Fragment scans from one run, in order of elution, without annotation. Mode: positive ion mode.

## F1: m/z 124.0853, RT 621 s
(84.0802 9), (115.9581 6), (124.0849 100)

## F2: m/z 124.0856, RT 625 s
(83.0562 13), (100.9471 5), (124.0862 100)

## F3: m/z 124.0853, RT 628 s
(83.0579 8), (90.9452 11), (107.0622 7), (115.9639 10), (116.9660 5), (124.0854 100)

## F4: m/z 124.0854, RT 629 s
(101.9494 4), (107.0519 6), (124.0840 100)

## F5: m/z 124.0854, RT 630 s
(81.0431 7), (124.0855 100)

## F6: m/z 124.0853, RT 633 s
(90.9481 4), (116.9692 3), (124.0861 100)

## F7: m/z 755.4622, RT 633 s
(81.0713 6), (111.0782 11), (112.0811 5), (121.0975 9), (125.0559 9), (143.0707 18), (144.0715 6), (149.0904 9), (166.1254 8), (167.1050 74), (168.0356 5), (168.1500 4), (185.0855 7), (185.1157 100), (186.1179 24), (203.1293 10), (263.1983 6), (305.8728 4), (327.1835 6), (341.1573 5), (351.2120 8), (369.2205 53), (370.2232 6), (391.2010 10), (461.7339 6), (553.3337 41), (554.3432 15), (620.7865 5), (719.4354 5), (720.4405 5), (737.4517 79), (738.4460 38), (739.4565 11), (751.5540 5), (752.5200 6), (752.5508 8)

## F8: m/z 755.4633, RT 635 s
(93.0673 2), (111.0792 9), (121.0983 7), (125.0563 4), (143.0685 21), (144.0746 2), (149.0947 4), (165.0896 2), (167.1049 83), (168.1096 9), (183.0997 6), (185.1165 100), (186.1203 13), (203.1269 4), (207.0965 5), (327.1800 8), (351.2119 6), (352.2177 3), (369.2253 60), (370.2305 14), (371.2362 3), (387.2385 2), (391.2082 17), (392.2179 2), (535.3198 4), (553.3354 35), (554.3366 12), (555.3420 3), (575.3237 3), (695.4049 4), (696.4048 3), (719.4369 5), (720.4466 2), (737.4464 74), (738.4521 29), (739.4548 11)

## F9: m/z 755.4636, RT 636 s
(81.0679 5), (93.0673 5), (111.0793 13), (112.0819 5), (115.0857 4), (125.0589 14), (126.0531 3), (139.1038 4), (143.0678 27), (167.1066 88), (168.1066 20), (183.1047 6), (185.1163 82), (186.1213 6), (195.1454 3), (204.1291 8), (207.0864 4), (233.1666 3), (236.1552 3), (303.9709 4), (351.2168 10), (352.2134 5), (367.2072 5), (369.2249 100), (370.2296 26), (371.2269 4), (391.2086 12), (403.2453 5), (460.6793 4), (553.3371 46), (554.3375 12), (575.3176 6), (737.4446 70), (738.4550 48), (739.4659 12), (752.5380 5)

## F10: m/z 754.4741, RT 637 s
(80.9454 12), (93.0737 4), (108.0815 4), (111.0779 27), (117.0890 7), (121.0664 6), (123.0780 4), (143.0494 4), (143.0708 20), (149.0934 14), (167.1045 69), (169.1126 4), (175.1517 5), (185.1172 92), (186.1214 10), (203.1234 7), (204.1396 5), (213.1140 5), (227.1269 4), (340.7329 5), (369.2209 38), (391.2124 6), (428.6808 4), (539.3250 4), (540.8545 5), (543.6865 6), (553.3347 36), (571.4489 4), (575.3407 5), (695.3941 5), (737.4513 28), (738.4504 19), (739.4390 7), (751.4211 5), (751.5288 21), (754.4737 100)

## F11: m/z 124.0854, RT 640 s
(115.9629 8), (124.0841 100)

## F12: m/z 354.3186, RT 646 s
(77.0045 23), (80.9470 5), (99.1122 9), (117.0707 5), (118.0725 7), (121.0622 5), (129.0737 5), (132.0914 9), (132.9964 6), (134.0670 5), (138.8975 6), (139.0906 9), (168.0226 5), (184.8889 3), (286.0748 7), (295.9158 7), (313.2901 18), (331.3044 76), (331.8991 5), (332.2711 3), (332.3027 17), (349.2759 4), (349.3189 5), (350.3170 6), (354.3202 100)

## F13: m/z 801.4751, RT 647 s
(80.9301 2), (81.0634 3), (112.0817 4), (117.0658 2), (151.0083 2), (153.1588 3), (167.0487 3), (185.0928 3), (185.1164 7), (199.1331 4), (200.8579 3), (207.1017 4), (217.1785 3), (221.1067 3), (281.8364 2), (361.2199 2), (363.1813 3), (364.1590 3), (383.2395 2), (395.2518 2), (401.2165 3), (404.2912 2), (405.2332 12), (407.2482 4), (419.2403 9), (499.3369 3), (508.9332 3), (575.5177 3), (581.4374 2), (603.3445 3), (676.5203 3), (757.5729 3), (762.4930 4), (798.5249 4), (799.5396 3), (801.4766 100)

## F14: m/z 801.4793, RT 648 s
(101.0580 2), (118.0927 3), (139.1076 3), (181.1165 5), (181.1384 3), (187.1321 3), (200.1320 4), (221.1167 6), (222.1206 3), (241.0860 2), (279.1701 4), (305.1677 3), (347.1631 2), (363.1853 3), (365.2133 2), (405.2197 16), (413.3711 3), (419.2355 9), (420.2019 3), (420.2307 4), (430.7138 3), (489.7832 3), (503.3494 4), (546.3619 3), (547.3315 2), (603.3506 11), (604.3500 4), (615.6161 3), (617.3654 4), (618.3691 2), (636.2912 3), (759.4274 2), (797.5302 5), (798.5291 5), (799.5055 2), (801.4751 100)

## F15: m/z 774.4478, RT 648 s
(107.9692 3), (113.0747 3), (125.0908 2), (140.1129 3), (143.0687 5), (167.1075 9), (185.1112 8), (186.1174 3), (198.8573 2), (203.1247 3), (207.0970 20), (208.1066 3), (221.1075 4), (222.1243 3), (252.7979 2), (302.0749 3), (302.8592 2), (310.9432 2), (347.2222 3), (378.7379 3), (384.2441 3), (391.2102 21), (392.2052 8), (403.2124 2), (405.2236 21), (407.2187 2), (568.3502 3), (575.3182 6), (589.3407 8), (591.3362 3), (753.4737 6), (770.4808 5), (770.5087 7), (771.5030 5), (772.5425 3), (774.4452 100)

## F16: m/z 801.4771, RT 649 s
(89.0579 4), (125.0570 3), (166.1281 4), (167.1016 3), (181.1123 3), (185.1136 3), (197.1432 3), (207.0963 3), (221.1091 4), (222.1170 4), (223.1218 4), (261.2241 3), (262.1880 3), (286.9854 4), (300.8121 3), (361.2421 5), (384.2450 3), (397.2712 3), (399.2589 3), (404.7019 3), (405.2264 6), (406.2215 5), (411.3673 3), (419.2408 9), (420.2323 5), (455.7591 5), (486.8432 3), (522.0759 3), (564.3624 4), (603.3441 3), (604.3308 3), (617.3700 3), (711.8976 3), (797.5121 5), (798.5321 4), (801.4765 100)

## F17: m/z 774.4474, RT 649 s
(87.0449 2), (125.0937 4), (143.0676 2), (145.0853 2), (149.0922 2), (151.1115 2), (167.1037 4), (168.1043 3), (181.1138 3), (185.1178 5), (186.1258 4), (199.1286 2), (207.0966 18), (208.0979 2), (221.1127 7), (223.1143 2), (313.8714 2), (333.2241 2), (347.2253 3), (370.2307 3), (391.2059 25), (392.2148 5), (405.1343 2), (405.2234 18), (406.2440 3), (553.3276 2), (555.3561 5), (575.3209 4), (577.3237 3), (589.3315 7), (590.3348 4), (752.5191 4), (753.4745 4), (770.5082 4), (771.5031 5), (774.4487 100)

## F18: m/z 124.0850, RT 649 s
(115.9614 4), (124.0849 100)

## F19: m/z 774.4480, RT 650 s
(143.0758 4), (149.0968 3), (167.1063 5), (168.1046 4), (185.1204 6), (199.1310 6), (203.0243 3), (207.0979 14), (209.1175 3), (221.1145 5), (311.2908 2), (347.2173 3), (352.8843 3), (365.2203 3), (372.0976 3), (384.2580 5), (391.2083 42), (392.2115 10), (393.2232 3), (405.2223 25), (406.2227 10), (461.8859 3), (463.8043 3), (545.3508 4), (575.3245 5), (576.3527 3), (589.3303 9), (590.3364 6), (591.3478 4), (718.3257 3), (752.3790 3), (752.4558 5), (761.3644 3), (770.4915 7), (771.4915 7), (774.4474 100)

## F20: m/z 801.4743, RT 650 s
(80.9439 6), (115.0744 5), (125.0974 10), (132.0885 4), (137.0920 7), (149.1013 7), (159.1135 4), (167.1049 5), (176.1377 13), (184.0882 6), (191.1772 8), (200.1335 5), (207.0981 10), (208.1022 4), (219.2156 7), (221.1130 11), (235.1228 7), (236.1507 5), (240.1523 6), (265.1678 6), (334.0515 4), (337.3057 5), (353.1852 5), (360.7631 4), (366.2332 7), (405.2441 7), (406.2076 6), (406.2396 5), (419.2430 13), (425.1561 6), (469.2989 7), (603.4105 5), (641.0767 6), (797.5184 4), (798.5233 6), (801.4732 100)

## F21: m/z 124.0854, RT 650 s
(123.0866 14), (124.0860 100)

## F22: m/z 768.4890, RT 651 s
(111.0819 2), (125.0568 5), (125.0956 3), (139.1105 3), (143.0684 14), (144.0717 2), (167.1054 33), (168.1090 8), (181.1228 8), (185.1160 58), (186.1195 5), (199.1320 9), (203.1258 3), (207.0966 5), (295.1864 2), (309.1767 3), (327.1837 3), (351.2148 2), (365.2286 2), (369.2273 24), (370.2301 7), (383.2422 19), (384.2472 3), (391.2025 4), (405.2227 8), (553.3392 13), (554.3409 4), (567.3514 11), (568.3542 4), (581.3716 2), (709.4363 2), (733.4417 2), (751.4653 39), (752.4659 15), (753.4796 4), (768.4901 100)

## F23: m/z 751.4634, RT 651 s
(93.0664 10), (111.0793 17), (121.0991 19), (124.0851 6), (125.0900 15), (143.0714 15), (167.1065 100), (168.1075 10), (176.1389 6), (181.1198 23), (183.0996 6), (185.1165 81), (186.1143 7), (188.0365 6), (199.1348 30), (295.1933 8), (309.2007 6), (327.1782 8), (328.2080 7), (337.2624 7), (368.9568 8), (369.2249 77), (370.2333 28), (372.7129 7), (383.2405 44), (384.2415 12), (449.2744 6), (495.3208 6), (546.3372 6), (553.3435 28), (553.3939 6), (567.3531 39), (568.3616 9), (733.4586 12), (748.5804 7), (751.4741 18)

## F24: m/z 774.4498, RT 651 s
(93.0673 2), (111.0779 4), (139.1111 2), (143.0687 6), (167.1055 8), (168.1111 2), (181.1212 5), (185.1165 11), (186.1232 5), (199.1279 5), (200.1325 6), (207.0987 28), (221.1138 8), (299.0651 3), (328.1883 3), (369.2207 4), (369.2453 4), (371.2358 2), (384.2420 5), (391.2054 26), (392.2150 5), (405.2241 26), (406.2193 6), (555.3410 3), (568.3574 4), (569.3605 2), (575.3272 7), (589.3236 12), (590.3465 5), (752.4161 3), (752.4630 10), (753.4637 5), (770.4158 3), (770.4928 11), (771.5063 6), (774.4494 100)

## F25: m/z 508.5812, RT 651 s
(175.1363 2), (179.1020 2), (181.0257 3), (238.9009 2), (242.8411 3), (271.2841 1), (274.0920 2), (292.0085 2), (310.1061 5), (311.1819 2), (402.7270 2), (412.7582 2), (442.2339 2), (452.2579 1), (462.9549 2), (491.4417 1), (499.8035 2), (500.2869 2), (505.5273 2), (506.2777 3), (506.3464 3), (506.4580 2), (506.6612 1), (508.5841 100)

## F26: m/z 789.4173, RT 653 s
(99.0782 1), (117.1019 1), (130.0861 1), (181.0831 2), (205.8817 1), (223.1342 1), (224.8830 1), (237.0969 1), (242.1506 1), (281.1349 1), (302.7757 1), (304.1632 1), (347.2301 1), (385.2427 2), (398.7444 1), (405.2177 1), (407.1826 2), (409.1811 1), (421.8649 1), (427.7791 1), (463.7344 1), (542.5820 1), (553.7974 1), (569.6521 1), (591.3026 1), (605.2946 1), (605.5342 1), (608.3135 1), (672.6523 1), (735.5016 1), (755.6052 1), (785.1989 1), (787.4382 2), (787.5941 1), (787.6410 1), (789.4191 100)

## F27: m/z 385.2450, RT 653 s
(102.0134 13), (114.0037 6), (118.9698 9), (143.0140 4), (160.9913 29), (162.9846 4), (182.8938 6), (196.9444 8), (199.1295 5), (273.1229 53), (274.1293 16), (275.1155 16), (309.2526 6), (385.2452 100)

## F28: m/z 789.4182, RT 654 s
(201.1393 1), (262.1761 1), (421.1940 1), (439.3411 1), (591.2823 1), (605.3108 3), (606.3116 1), (787.4592 1), (789.4185 100)

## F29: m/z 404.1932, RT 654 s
(75.0494 6), (91.0444 6), (95.0841 6), (105.0663 7), (109.0627 7), (111.0820 11), (125.0567 14), (143.0701 19), (144.0699 7), (166.9968 6), (169.0148 9), (170.9931 6), (182.8660 6), (189.0124 6), (190.0013 8), (197.0168 6), (211.0587 6), (233.9791 6), (241.0274 13), (242.0406 14), (243.0283 9), (244.0287 8), (245.0474 10), (253.0042 7), (255.0468 24), (256.0610 24), (257.0192 6), (257.0433 11), (259.0422 7), (260.0524 7), (275.0422 8), (305.2720 7), (313.1367 6), (367.1218 6), (402.1969 8), (404.1964 100)

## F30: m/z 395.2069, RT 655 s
(97.0617 8), (121.0830 12), (122.1029 10), (125.0555 7), (137.1390 11), (151.1372 8), (164.9925 12), (183.0732 14), (185.1109 7), (189.0993 10), (204.0988 16), (204.1349 10), (211.0938 27), (213.0954 38), (220.1020 21), (221.1038 7), (222.1021 7), (223.0635 7), (237.0829 20), (241.0722 20), (255.0943 7), (259.0825 6), (262.0785 8), (265.0028 7), (265.1108 8), (275.1197 8), (277.0969 7), (296.1426 7), (298.1369 10), (303.1514 50), (303.6718 17), (315.1159 6), (329.1261 7), (333.1204 7), (380.1412 8), (395.2078 100)

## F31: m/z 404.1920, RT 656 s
(93.0641 6), (111.0821 10), (121.0973 5), (125.0579 13), (126.0724 8), (140.9827 10), (143.0705 8), (154.9827 5), (157.0294 6), (158.9595 7), (167.0013 9), (170.9988 6), (181.1100 5), (183.0052 7), (199.9899 6), (205.0175 5), (211.0601 13), (212.0672 6), (213.0428 7), (241.0372 10), (242.0469 15), (243.0039 5), (243.0340 10), (244.0346 18), (246.0361 8), (255.0585 8), (256.0536 8), (257.0504 12), (258.0593 8), (273.0626 6), (305.1352 9), (352.1142 7), (385.0975 6), (399.1417 5), (402.6910 19), (404.1929 100)

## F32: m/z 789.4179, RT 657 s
(207.0974 5), (221.1149 5), (391.2041 4), (405.2255 9), (419.2338 3), (589.3301 4), (603.3514 2), (787.4582 100), (789.4169 86)

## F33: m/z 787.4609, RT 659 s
(143.0708 4), (167.1046 5), (168.1123 4), (181.1214 7), (182.1265 2), (183.1197 2), (185.1162 7), (186.1169 3), (199.1298 9), (200.1380 3), (207.0938 3), (221.1148 8), (222.1194 5), (238.8297 2), (369.2238 4), (370.2332 3), (383.2346 4), (384.2580 3), (391.2061 8), (405.2246 16), (406.2358 4), (419.2480 2), (567.3525 5), (568.3661 2), (581.3630 3), (589.3431 4), (603.3522 3), (754.3212 2), (765.4719 3), (766.4745 9), (767.4690 3), (783.5167 9), (784.1898 3), (784.5247 6), (785.1957 3), (787.4612 100)

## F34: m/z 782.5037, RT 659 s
(111.0787 12), (121.0986 7), (125.0581 9), (126.0948 4), (143.0687 16), (163.1071 6), (167.1041 29), (181.1224 22), (182.1244 11), (185.1162 52), (199.1329 70), (207.0995 10), (228.0721 5), (345.9627 5), (369.2234 7), (371.0946 5), (372.1003 6), (383.2418 35), (391.2022 12), (404.6876 5), (405.2280 17), (406.2284 6), (419.2354 6), (448.1255 6), (553.3384 6), (564.3687 5), (567.3488 24), (581.3647 8), (583.3715 4), (589.3291 6), (765.4887 26), (766.4799 11), (767.4744 6), (780.4823 6), (780.5225 8), (782.5069 100)

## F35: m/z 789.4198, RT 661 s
(143.0686 3), (207.1011 4), (221.1139 4), (391.2036 3), (405.2237 17), (406.2307 3), (589.3284 3), (590.3317 3), (603.3531 2), (787.4593 100), (789.4162 32)

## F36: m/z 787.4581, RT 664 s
(112.0817 1), (115.0774 2), (125.0573 4), (143.0711 5), (144.0722 1), (167.1035 3), (168.1110 2), (181.1206 3), (185.1234 2), (199.1328 2), (207.0947 4), (221.1114 5), (223.1421 1), (302.8088 1), (314.7796 1), (361.2194 1), (370.2257 2), (383.2406 4), (384.2470 6), (391.2032 2), (405.1744 2), (405.2276 21), (406.2360 4), (425.8208 1), (567.3525 2), (581.3750 3), (589.3351 4), (590.3437 1), (604.3517 1), (765.4899 1), (766.4792 3), (783.5093 7), (784.4949 6), (785.1858 2), (785.4195 1), (787.4604 100)

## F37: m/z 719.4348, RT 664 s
(101.0642 2), (108.0858 4), (117.0915 3), (125.0981 2), (141.0888 1), (166.1288 2), (167.0999 2), (175.1332 3), (185.1143 4), (199.1321 2), (207.0966 6), (221.1142 6), (222.1208 1), (235.1328 6), (249.1424 3), (282.7236 2), (309.1667 13), (323.1794 7), (325.0225 2), (383.2373 3), (384.2468 3), (391.2192 2), (405.2263 5), (419.2402 7), (433.2593 4), (449.2870 2), (493.2673 4), (494.2726 2), (507.2951 3), (509.5940 2), (537.3531 4), (603.5479 2), (604.4226 2), (618.3591 2), (703.7970 2), (719.4333 100)

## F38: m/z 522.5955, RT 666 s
(111.1172 2), (137.0566 2), (161.0735 2), (195.1376 2), (270.3151 2), (298.3541 2), (299.3458 2), (362.2940 1), (363.3317 2), (425.3193 2), (434.4432 2), (483.2436 2), (485.1538 2), (497.3440 2), (503.2587 2), (519.9853 1), (520.4657 1), (520.5193 2), (520.5814 12), (522.5952 100)

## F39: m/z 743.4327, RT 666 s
(169.1349 1), (207.0974 2), (221.1151 5), (222.1079 1), (233.1788 1), (299.0572 1), (302.7045 1), (347.1757 1), (355.0673 1), (361.2004 7), (362.1979 1), (405.2234 6), (406.2317 2), (407.2286 1), (412.9214 1), (419.2462 1), (430.6603 1), (503.1151 1), (504.1072 1), (505.1040 1), (505.3155 1), (506.2777 1), (545.3083 3), (546.3168 1), (559.3204 1), (561.1983 1), (687.1257 1), (699.4430 1), (739.4820 2), (740.4758 2), (740.5255 1), (741.4791 1), (743.4351 100)

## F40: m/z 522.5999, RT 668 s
(145.0617 2), (145.0969 3), (149.0917 1), (229.1813 2), (239.0201 3), (245.9337 2), (254.8226 1), (270.3140 5), (285.2386 2), (298.3390 3), (300.0638 3), (300.8050 2), (304.1233 2), (306.1196 2), (336.6521 2), (347.2967 2), (362.7790 1), (383.3112 2), (410.2462 2), (482.7556 1), (492.3834 2), (517.6138 2), (519.4638 2), (520.4658 3), (520.5311 2), (520.5821 19), (522.5983 100)

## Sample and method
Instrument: maXis
Run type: standard
Method: maXis
Material: monactin
Dataset: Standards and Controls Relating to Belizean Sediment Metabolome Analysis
